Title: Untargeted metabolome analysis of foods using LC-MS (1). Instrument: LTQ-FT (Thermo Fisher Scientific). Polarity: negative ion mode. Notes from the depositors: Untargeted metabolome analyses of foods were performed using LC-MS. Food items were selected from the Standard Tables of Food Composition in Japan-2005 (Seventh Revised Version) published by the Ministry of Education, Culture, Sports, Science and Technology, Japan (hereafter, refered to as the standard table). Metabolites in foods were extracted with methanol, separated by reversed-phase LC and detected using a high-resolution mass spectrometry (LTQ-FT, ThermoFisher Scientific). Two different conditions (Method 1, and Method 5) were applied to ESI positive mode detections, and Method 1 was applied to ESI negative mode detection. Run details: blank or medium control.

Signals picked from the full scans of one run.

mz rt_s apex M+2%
613.834 2594 8.4e2 -
789.213 2594 6.9e2 -
394.608 2594 6.3e2 -
225.062 2600 4.8e2 -
683.720 2608 5.0e2 -
205.090 2610 5.6e2 -
1182.979 2616 4.9e2 -
690.539 2619 9.2e2 -
565.611 2627 5.4e2 -
225.008 2629 7.5e2 -
789.203 2629 5.5e2 -
517.473 2629 5.4e2 -
520.467 2634 9.6e2 -
483.723 2634 5.9e2 -
613.804 2637 6.8e2 -
481.996 2637 4.6e2 -
516.853 2639 5.0e2 -
613.824 2645 1.0e3 -
690.546 2645 9.5e2 -
424.959 2645 7.7e2 -
552.439 2645 7.6e2 -
789.190 2645 7.1e2 -
747.872 2645 5.4e2 -
1351.476 2645 5.4e2 -
564.723 2645 5.0e2 -
1109.343 2648 6.5e2 -
394.599 2648 6.3e2 -
479.854 2648 5.9e2 -
670.716 2648 5.6e2 -
424.963 2650 6.1e2 -
205.090 2654 1.3e3 -
690.557 2654 8.8e2 -
518.342 2654 6.3e2 -
450.226 2654 4.7e2 -
690.569 2664 8.5e2 -
518.591 2664 5.5e2 -
394.612 2664 5.1e2 -
517.348 2666 7.9e2 -
963.544 2666 5.3e2 -
517.224 2666 4.8e2 -
552.471 2669 5.5e2 -
552.449 2671 5.3e2 -
559.019 2671 5.3e2 -
613.833 2673 1.1e3 -
261.116 2675 5.1e2 -
690.558 2679 9.5e2 -
789.207 2679 6.3e2 -
1381.082 2683 6.6e2 -
613.820 2686 5.5e2 -
516.728 2686 4.9e2 -
521.097 2687 4.6e2 -
552.460 2689 7.0e2 -
424.969 2689 6.6e2 -
450.790 2689 5.5e2 -
611.956 2689 5.3e2 -
482.860 2689 5.0e2 -
613.829 2693 8.4e2 -
219.845 2694 5.3e2 -
609.533 2694 4.6e2 -
690.538 2702 1.1e3 -
613.810 2702 6.9e2 -
1182.979 2702 5.0e2 -
517.969 2704 7.9e2 -
225.062 2704 7.7e2 -
394.600 2704 6.8e2 -
1381.044 2704 6.1e2 -
424.963 2709 6.3e2 -
958.410 2709 5.4e2 -
1381.087 2711 4.8e2 -
613.840 2713 8.9e2 -
690.568 2713 8.6e2 -
789.220 2713 6.0e2 -
517.472 2713 5.1e2 -
559.453 2717 4.7e2 -
613.849 2721 8.8e2 -
424.954 2723 5.5e2 -
789.201 2727 5.6e2 -
552.446 2727 5.2e2 -
225.062 2733 6.7e2 -
563.544 2735 5.4e2 -
690.548 2738 8.9e2 -
613.821 2740 1.0e3 -
394.602 2740 7.2e2 -
1381.047 2740 6.0e2 -
1109.307 2740 4.9e2 -
1182.980 2744 5.5e2 -
520.341 2749 1.0e3 -
518.716 2749 6.5e2 -
424.960 2750 6.1e2 -
963.544 2750 4.8e2 -
613.829 2752 8.7e2 -
837.220 2752 6.3e2 -
233.155 2752 5.1e2 -
518.965 2759 6.9e2 -
520.969 2759 5.0e2 -
747.872 2767 4.9e2 -
690.577 2769 9.0e2 -
519.715 2769 7.4e2 -
480.708 2769 6.0e2 -
394.615 2770 5.6e2 -
